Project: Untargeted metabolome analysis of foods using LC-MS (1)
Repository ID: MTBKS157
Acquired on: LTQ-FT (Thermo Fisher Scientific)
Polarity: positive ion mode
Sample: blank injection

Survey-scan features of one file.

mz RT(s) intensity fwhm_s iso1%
789.172 435 3.5e3 24 -
392.287 437 3.3e3 81 -
690.486 441 5.4e3 7 -
789.122 441 3.5e3 7 -
552.393 441 3.2e3 5 -
613.768 442 4.8e3 7 -
325.210 442 2.5e3 20 -
690.499 446 5.5e3 19 -
613.780 446 5.5e3 9 -
789.137 446 4.0e3 13 -
424.927 446 3.0e3 15 -
1380.952 446 3.0e3 17 -
613.758 450 4.1e3 11 -
789.116 450 3.5e3 10 -
613.790 457 5.7e3 50 -
690.511 457 5.7e3 48 -
789.149 457 4.1e3 29 -
1380.972 457 3.0e3 22 -
424.935 457 3.0e3 52 -
552.412 459 4.1e3 31 -
394.584 459 3.2e3 41 -
845.074 459 2.7e3 845 -
920.670 459 2.5e3 20 -
552.420 461 2.9e3 7 -
424.941 463 2.7e3 11 -
690.489 465 4.8e3 13 -
242.035 476 2.9e3 15 -
690.500 479 5.2e3 27 -
690.524 481 4.9e3 13 -
613.801 481 4.5e3 18 -
789.167 481 3.5e3 9 -
552.424 481 3.1e3 13 -
424.922 485 2.7e3 50 -
424.942 487 2.6e3 18 -
789.136 490 4.0e3 15 -
552.400 490 3.1e3 16 -
552.412 494 3.7e3 19 -
690.475 498 5.7e3 13 -
789.109 498 4.3e3 8 -
424.914 498 3.2e3 9 -
394.563 498 3.1e3 9 -
690.491 503 5.4e3 15 -
394.582 509 2.9e3 43 -
690.480 511 4.7e3 15 -
613.767 511 4.1e3 30 -
394.573 511 2.6e3 43 -
552.400 513 3.3e3 15 -
436.341 517 3.9e3 198 -
424.925 517 2.9e3 29 -
249.206 521 3.2e3 47 -
789.149 522 4.0e3 13 -
690.517 530 4.9e3 7 -
613.793 530 4.8e3 9 -
552.420 530 3.4e3 16 -
242.035 530 2.6e3 30 -
394.576 532 3.0e3 45 -
424.931 532 2.9e3 37 -
1380.963 532 2.9e3 36 -
690.505 534 5.6e3 35 -
789.141 534 4.1e3 24 -
552.409 534 3.5e3 43 -
613.757 537 5.5e3 9 -
690.474 537 5.5e3 7 -
789.115 537 3.8e3 13 -
249.206 543 3.0e3 20 -
1221.986 545 2.6e3 104 -
552.400 547 3.4e3 15 -
613.796 548 4.0e3 7 -
392.287 550 2.9e3 54 -
613.820 552 5.3e3 15 -
613.806 554 5.5e3 11 -
613.689 554 3.0e3 843 -
562.070 556 4.9e3 843 -
424.948 556 3.4e3 11 -
394.593 556 3.2e3 22 -
424.935 557 3.1e3 33 -
920.674 557 2.6e3 11 -
1104.791 557 2.6e3 11 -
789.158 559 4.4e3 18 -
424.941 561 3.5e3 9 -
502.201 561 2.6e3 9 -
460.350 561 2.5e3 29 -
519.210 563 5.1e3 843 -
516.970 563 4.4e3 821 -
424.951 563 4.0e3 11 -
920.704 563 2.6e3 17 -
325.210 567 2.5e3 15 -
392.287 574 2.9e3 61 -
242.035 579 2.7e3 48 -
1380.994 583 2.9e3 18 -
394.587 583 2.9e3 61 -
249.206 589 3.3e3 70 -
690.508 600 4.6e3 28 -
552.419 600 4.1e3 65 -
789.153 600 3.7e3 17 -
436.341 600 3.7e3 54 33
394.582 602 2.9e3 24 -
552.407 604 3.3e3 23 -
690.482 608 4.9e3 11 -
789.117 608 3.5e3 13 -
613.777 611 5.6e3 39 -
242.035 611 2.8e3 28 -
394.576 611 2.8e3 24 -
424.927 611 2.5e3 28 -
690.497 613 4.9e3 24 -
789.134 613 3.8e3 22 -
552.399 613 3.1e3 24 -
690.462 615 4.0e3 13 -
613.747 615 3.9e3 13 -
325.210 615 3.2e3 43 -
392.287 615 2.9e3 17 -
424.920 617 3.1e3 32 -
249.206 619 2.8e3 7 -
1380.928 619 2.8e3 11 -
690.484 622 5.1e3 15 -
613.766 622 5.1e3 32 -
394.569 622 2.6e3 20 -
789.121 624 4.0e3 15 -
613.758 626 4.8e3 17 -
552.387 628 3.2e3 28 -
394.565 628 3.1e3 19 -
424.915 628 2.8e3 22 -
690.475 630 5.0e3 13 -
789.110 630 3.6e3 15 -
271.188 634 2.7e3 20 -
613.786 637 4.8e3 9 -
552.409 637 3.1e3 18 -
424.933 637 2.5e3 17 -
249.206 647 2.7e3 37 -
613.793 648 5.2e3 30 -
552.415 648 3.8e3 35 -
424.937 648 3.0e3 11 -
436.341 650 3.0e3 22 35
690.480 652 4.9e3 9 -
552.389 652 3.0e3 9 -
690.497 654 4.0e3 13 -
789.134 654 3.4e3 11 -
552.400 654 2.9e3 16 -
690.529 659 4.0e3 11 -
392.287 659 3.2e3 41 -
789.180 659 2.8e3 11 -
552.420 663 3.5e3 39 -
1380.972 663 3.1e3 31 -
690.510 665 6.0e3 46 -
789.153 665 4.2e3 46 -
394.582 665 3.5e3 19 -
325.210 665 2.7e3 28 -
249.206 667 2.9e3 88 -
460.345 667 2.5e3 11 -
789.165 670 3.5e3 33 -
613.812 670 3.1e3 9 -
1380.968 676 3.3e3 9 -
690.520 680 5.7e3 35 -
424.940 680 3.0e3 35 -
789.181 683 3.7e3 9 -
1380.995 685 2.9e3 18 -
690.530 687 4.8e3 7 -
613.807 687 4.7e3 11 -
552.426 687 3.1e3 11 -
424.945 687 2.5e3 9 -
613.818 689 4.0e3 13 -
552.438 689 3.0e3 11 -
552.407 693 3.3e3 22 -
424.930 693 2.5e3 9 -
690.492 695 4.1e3 13 -
325.210 695 2.7e3 9 -
613.773 696 3.8e3 11 -
552.397 696 2.9e3 24 -
552.416 702 3.6e3 8 -
394.587 702 3.1e3 13 -
460.349 702 2.6e3 6 -
392.287 704 2.8e3 24 -
789.135 706 3.1e3 25 -
394.576 706 2.8e3 8 -
690.516 708 5.4e3 30 -
613.797 708 5.4e3 19 -
325.210 708 2.5e3 17 -
552.421 710 3.8e3 8 -
394.592 710 3.0e3 25 -
1381.010 710 2.8e3 38 -
613.815 713 3.5e3 8 -
242.035 717 3.3e3 114 -
690.531 723 5.5e3 38 -
613.805 723 5.3e3 23 -
552.426 723 3.6e3 13 -
424.944 723 3.1e3 23 -
436.341 725 4.5e3 79 -
789.148 725 3.7e3 17 -
613.787 727 5.4e3 34 -
424.934 727 3.3e3 21 -
394.600 730 2.5e3 11 -
613.814 732 3.5e3 11 -
392.287 742 3.1e3 34 -
394.595 742 2.8e3 19 -
613.788 746 5.2e3 13 -
789.159 746 3.7e3 27 -
552.410 746 3.5e3 21 -
394.586 746 2.7e3 19 -
789.144 753 3.9e3 21 -
394.582 753 2.7e3 27 -
690.485 755 4.4e3 11 -
552.392 755 2.8e3 8 -
613.780 757 3.8e3 17 -
325.210 757 2.7e3 36 -
392.287 759 2.7e3 23 -
613.807 761 4.4e3 6 -
789.169 761 2.9e3 8 -
613.775 767 5.5e3 32 -
690.497 769 5.3e3 30 -
789.134 769 3.8e3 29 -
552.400 769 3.5e3 28 -
1380.946 769 2.8e3 25 -
424.925 769 2.6e3 25 -
325.210 772 2.9e3 25 -
394.576 776 2.7e3 25 -
424.933 780 2.6e3 15 -
613.798 786 5.5e3 29 -
789.160 786 3.9e3 27 -
552.420 786 3.6e3 12 -
1380.987 786 2.8e3 10 -
394.589 788 2.8e3 23 -
249.206 788 2.7e3 25 -
613.811 790 3.0e3 10 -
552.391 795 2.7e3 17 -
789.123 797 3.5e3 8 -
424.923 797 2.5e3 10 -
613.761 799 3.8e3 17 -
552.398 799 2.7e3 13 -
242.035 801 2.5e3 34 -
325.210 805 2.6e3 13 -
613.791 807 5.3e3 9 -
552.413 807 3.6e3 33 -
424.936 807 2.9e3 7 -
394.583 807 2.9e3 27 -
394.576 810 3.5e3 16 -
424.928 810 3.0e3 9 -
502.186 810 2.5e3 16 -
479.848 812 2.5e3 464 -
613.803 814 5.8e3 32 -
789.172 814 4.7e3 7 -
552.428 814 3.9e3 5 -
394.591 814 3.1e3 39 -
424.945 814 2.9e3 18 -
224.012 816 3.3e3 35 -
690.511 817 5.7e3 24 -
325.210 817 2.6e3 13 -
789.150 819 3.9e3 11 -
436.341 821 5.2e3 112 -
392.287 821 3.3e3 224 -
613.813 825 4.8e3 7 -
552.435 825 3.2e3 15 -
394.598 825 2.8e3 15 -
249.206 828 3.2e3 41 -
789.167 832 2.6e3 13 -
613.813 834 2.7e3 10 -
613.795 838 5.0e3 19 -
789.158 838 3.9e3 41 -
424.940 838 3.2e3 17 -
552.420 838 3.2e3 19 -
394.587 838 2.8e3 19 -
690.496 844 4.7e3 20 -
789.135 844 3.7e3 22 -
552.404 848 2.8e3 23 -
613.779 852 4.7e3 20 -
613.802 854 3.9e3 14 -
394.578 856 2.5e3 27 -
690.512 863 4.5e3 23 -
552.418 863 2.6e3 23 -
789.174 867 2.9e3 17 -
690.525 871 4.3e3 10 -
613.805 871 4.2e3 17 -
789.165 871 3.3e3 8 -
552.425 871 2.8e3 10 -
436.341 877 3.1e3 46 -
552.400 877 2.9e3 10 -
424.926 877 2.8e3 10 -
613.782 879 4.7e3 21 -
690.501 879 4.5e3 21 -
789.138 879 3.5e3 27 -
394.576 879 2.6e3 27 -
690.515 885 4.3e3 12 -
613.793 885 4.3e3 14 -
552.416 885 2.9e3 14 -
789.160 885 2.9e3 12 -
249.206 885 2.7e3 17 -
789.122 892 2.9e3 19 -
613.755 894 4.2e3 10 -
249.206 900 2.8e3 23 -
613.763 904 4.8e3 15 -
690.476 904 4.8e3 21 -
552.383 904 3.3e3 17 -
690.460 909 4.9e3 17 -
789.092 909 3.6e3 19 -
552.371 909 3.4e3 19 -
394.554 909 2.7e3 9 -
424.903 909 2.6e3 13 -
613.774 915 4.2e3 11 -
436.341 915 3.4e3 21 -
552.400 915 2.5e3 13 -
789.149 917 3.1e3 6 -
552.408 917 2.6e3 7 -
690.473 921 2.8e3 15 -
690.486 925 5.1e3 25 -
789.123 925 3.9e3 15 -
552.391 925 3.3e3 25 -
1380.923 925 3.2e3 10 -
394.570 926 3.1e3 26 -
690.510 930 4.9e3 13 -
613.788 930 4.7e3 9 -
789.150 930 3.3e3 9 -
552.406 930 3.0e3 15 -
424.935 930 2.6e3 13 -
394.581 930 2.5e3 15 -
613.780 936 4.8e3 26 -
424.929 936 2.7e3 34 -
613.806 941 4.8e3 9 -
789.172 941 3.4e3 13 -
394.599 943 2.6e3 11 -
424.936 951 2.5e3 11 -
613.790 953 4.5e3 17 -
690.511 953 4.3e3 11 -
436.341 954 3.8e3 56 32
249.206 954 2.5e3 20 -
552.425 956 3.3e3 26 -
789.175 958 3.8e3 18 -
1381.012 958 2.6e3 13 -
690.551 960 4.0e3 15 -
424.951 960 2.8e3 17 -
613.829 962 2.6e3 19 -
424.947 964 2.5e3 20 -
690.488 967 3.4e3 19 -
789.164 969 2.5e3 17 -
690.510 971 5.2e3 47 -
552.409 973 2.5e3 13 -
613.771 977 3.4e3 13 -
613.810 978 4.5e3 20 -
249.206 978 2.9e3 56 -
424.949 978 2.7e3 9 -
394.586 980 2.9e3 31 -
613.792 984 5.4e3 41 -
552.415 984 3.3e3 54 -
424.938 986 2.8e3 50 -
690.520 989 5.3e3 43 -
1380.976 989 3.0e3 50 -
613.785 991 4.5e3 7 -
789.152 991 3.8e3 43 -
394.590 999 2.8e3 11 -
613.775 1001 2.7e3 15 -
613.814 1006 3.5e3 11 -
394.592 1008 2.9e3 12 -
789.164 1010 3.7e3 23 -
613.814 1018 4.3e3 13 -
552.433 1018 2.8e3 21 -
613.829 1025 3.3e3 7 -
325.210 1025 2.8e3 36 -
613.785 1033 4.0e3 28 -
690.524 1040 4.8e3 23 -
613.801 1040 4.7e3 19 -
552.423 1040 3.3e3 19 -
424.943 1040 2.9e3 11 -
394.592 1040 2.8e3 35 -
1380.999 1040 2.5e3 24 -
789.171 1042 3.4e3 39 -
613.820 1044 4.5e3 7 -
690.536 1046 4.9e3 11 -
613.808 1048 4.8e3 44 -
392.287 1051 2.5e3 28 -
789.155 1055 3.9e3 16 -
394.586 1055 2.5e3 15 -
424.936 1059 2.6e3 18 -
1381.023 1064 2.9e3 13 -
424.951 1066 2.6e3 31 -
394.594 1066 2.6e3 18 -
690.542 1068 4.3e3 17 -
613.817 1068 4.2e3 20 -
789.186 1068 3.1e3 15 -
552.438 1068 3.0e3 20 -
392.287 1068 2.8e3 44 -
690.505 1075 5.7e3 17 -
613.785 1081 5.4e3 17 -
552.408 1081 3.8e3 17 -
424.931 1081 2.8e3 16 -
552.416 1084 3.1e3 20 -
1380.976 1084 3.0e3 18 -
690.515 1086 5.5e3 18 -
613.795 1086 5.1e3 18 -
789.154 1086 4.2e3 20 -
394.594 1092 2.5e3 19 -
690.528 1094 5.6e3 15 -
613.806 1094 5.6e3 17 -
789.171 1094 3.8e3 19 -
552.430 1094 3.7e3 19 -
424.949 1094 3.0e3 19 -
613.829 1097 2.5e3 8 -
789.185 1099 4.2e3 19 -
552.436 1099 3.7e3 20 -
690.540 1101 6.0e3 19 -
613.816 1101 5.9e3 19 -
424.954 1101 2.8e3 13 -
325.210 1101 2.7e3 24 -
